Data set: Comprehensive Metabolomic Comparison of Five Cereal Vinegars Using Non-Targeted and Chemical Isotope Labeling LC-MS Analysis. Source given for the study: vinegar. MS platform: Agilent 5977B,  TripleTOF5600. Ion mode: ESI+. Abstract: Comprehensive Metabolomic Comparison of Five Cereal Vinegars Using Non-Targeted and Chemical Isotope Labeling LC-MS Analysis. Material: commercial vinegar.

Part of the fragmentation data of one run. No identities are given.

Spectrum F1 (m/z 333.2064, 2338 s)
Mz: [58.072, 91.055, 241.276]
relInt: [11, 100, 23]

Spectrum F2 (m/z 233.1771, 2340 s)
Mz: [56.051, 112.081, 189.100, 205.097]
relInt: [18, 100, 65, 34]

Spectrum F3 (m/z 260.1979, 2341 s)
Mz: [86.064, 100.971, 202.035, 242.140]
relInt: [16, 35, 100, 82]

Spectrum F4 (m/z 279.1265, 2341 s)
Mz: [65.040, 77.040, 93.035, 121.029, 149.024, 171.036, 173.051, 183.038, 201.046]
relInt: [4, 5, 5, 10, 100, 4, 6, 4, 62]

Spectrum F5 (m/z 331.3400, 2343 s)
Mz: [70.066, 80.977, 98.987, 331.336]
relInt: [9, 19, 100, 51]

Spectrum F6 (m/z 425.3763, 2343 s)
Mz: [81.076, 133.099, 173.126, 281.129, 365.180, 365.193]
relInt: [18, 17, 6, 16, 29, 100]

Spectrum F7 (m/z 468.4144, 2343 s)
Mz: [89.064, 133.089, 283.176, 451.366, 468.418]
relInt: [3, 31, 5, 20, 100]

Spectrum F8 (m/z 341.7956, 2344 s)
Mz: [80.950, 82.946, 107.966, 138.906, 152.063, 153.068, 165.062, 168.090]
relInt: [96, 48, 32, 9, 100, 28, 38, 39]

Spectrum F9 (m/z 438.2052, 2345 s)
Mz: [89.061, 239.146, 261.138, 367.222, 367.240, 367.261, 438.210]
relInt: [3, 11, 11, 13, 100, 7, 66]

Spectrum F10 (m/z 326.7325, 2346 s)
Mz: [77.039, 80.948, 80.975, 98.985, 151.067, 152.061, 168.060, 174.993, 215.012, 215.028, 233.038]
relInt: [10, 11, 4, 100, 19, 46, 21, 47, 6, 12, 12]

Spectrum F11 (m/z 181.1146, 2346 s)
Mz: [78.033, 81.072, 98.902, 107.055, 152.059, 153.133]
relInt: [11, 22, 36, 50, 75, 100]

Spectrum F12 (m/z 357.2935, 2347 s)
Mz: [87.044, 88.074, 115.033]
relInt: [47, 8, 100]

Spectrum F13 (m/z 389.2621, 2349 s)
Mz: [73.048, 74.052, 208.037, 248.994, 250.976, 251.970, 267.004, 267.998, 282.062, 356.047, 356.069, 356.085, 372.093, 372.110]
relInt: [35, 6, 13, 3, 7, 33, 52, 100, 18, 17, 79, 12, 13, 20]

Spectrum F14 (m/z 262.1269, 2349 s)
Mz: [58.070, 131.053, 164.103, 202.094, 244.123, 262.127]
relInt: [15, 45, 100, 83, 91, 32]

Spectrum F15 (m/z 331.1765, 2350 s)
Mz: [80.973, 98.985, 165.118, 176.989]
relInt: [24, 100, 4, 36]

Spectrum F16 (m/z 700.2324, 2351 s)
Mz: [73.048, 196.859, 207.034, 267.002, 281.047, 297.081, 341.017, 355.064, 371.089, 371.108, 371.122, 429.078, 429.104, 445.137, 537.482]
relInt: [8, 8, 8, 100, 43, 15, 30, 70, 20, 25, 11, 30, 30, 12, 7]

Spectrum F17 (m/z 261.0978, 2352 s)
Mz: [57.936, 77.041, 124.091, 134.971, 205.132]
relInt: [18, 42, 53, 100, 68]

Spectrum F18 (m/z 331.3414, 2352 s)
Mz: [80.978, 98.982, 98.990, 188.029]
relInt: [31, 100, 34, 12]

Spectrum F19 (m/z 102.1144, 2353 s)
Mz: [58.067, 72.082, 74.096]
relInt: [100, 12, 18]

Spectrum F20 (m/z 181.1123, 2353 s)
Mz: [79.056, 153.068, 153.143]
relInt: [18, 100, 100]

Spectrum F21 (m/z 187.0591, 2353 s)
Mz: [59.932, 60.939, 87.935, 100.958, 101.965, 104.045, 116.949, 117.956, 128.964, 159.075]
relInt: [71, 43, 4, 100, 33, 6, 27, 9, 51, 18]

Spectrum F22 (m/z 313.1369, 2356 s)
Mz: [80.948, 91.059]
relInt: [100, 12]

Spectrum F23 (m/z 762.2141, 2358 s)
Mz: [82.946, 147.061, 198.861, 208.037, 256.821, 281.055, 283.051, 345.005, 357.063, 418.036, 446.112, 505.092, 507.108, 548.597, 548.629, 550.640, 762.206]
relInt: [12, 11, 6, 13, 15, 31, 100, 17, 39, 37, 19, 41, 46, 21, 11, 48, 57]

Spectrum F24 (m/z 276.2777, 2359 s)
Mz: [89.080, 91.059, 115.090, 202.046, 203.055, 206.966, 248.143]
relInt: [6, 6, 13, 26, 71, 100, 39]

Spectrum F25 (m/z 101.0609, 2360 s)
Mz: [55.059, 57.059, 58.068, 59.063, 59.932, 60.051, 72.938]
relInt: [8, 26, 18, 100, 49, 12, 9]

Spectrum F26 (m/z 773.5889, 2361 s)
Mz: [147.065, 207.034, 221.078, 281.035, 282.056, 295.095, 311.259, 312.261, 339.273, 340.300, 370.135, 444.128, 575.518, 576.482, 576.543, 773.594]
relInt: [17, 20, 29, 8, 24, 40, 50, 8, 9, 17, 27, 20, 23, 11, 11, 100]

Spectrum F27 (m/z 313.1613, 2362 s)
Mz: [55.056, 57.076, 71.087, 80.949, 84.079, 91.057, 107.090, 141.128, 313.157]
relInt: [25, 32, 14, 100, 24, 86, 9, 41, 68]

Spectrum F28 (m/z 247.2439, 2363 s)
Mz: [83.062, 124.087, 148.086, 165.116, 202.052, 206.142, 229.127, 247.244]
relInt: [7, 100, 15, 3, 5, 4, 4, 18]

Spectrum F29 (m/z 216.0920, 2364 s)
Mz: [54.038, 55.043, 55.056, 70.068, 81.034, 84.080, 86.098, 92.904, 110.057, 126.083, 126.093, 128.070, 128.106, 134.102, 144.074, 154.085, 156.102, 170.122, 174.148, 180.106, 188.127, 198.114]
relInt: [4, 4, 7, 16, 11, 9, 13, 10, 4, 6, 25, 10, 6, 3, 4, 11, 6, 18, 9, 7, 11, 100]

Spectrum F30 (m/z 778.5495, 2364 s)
Mz: [196.869, 254.833, 314.790, 430.708, 495.289, 523.323, 778.550]
relInt: [12, 6, 2, 4, 8, 8, 100]
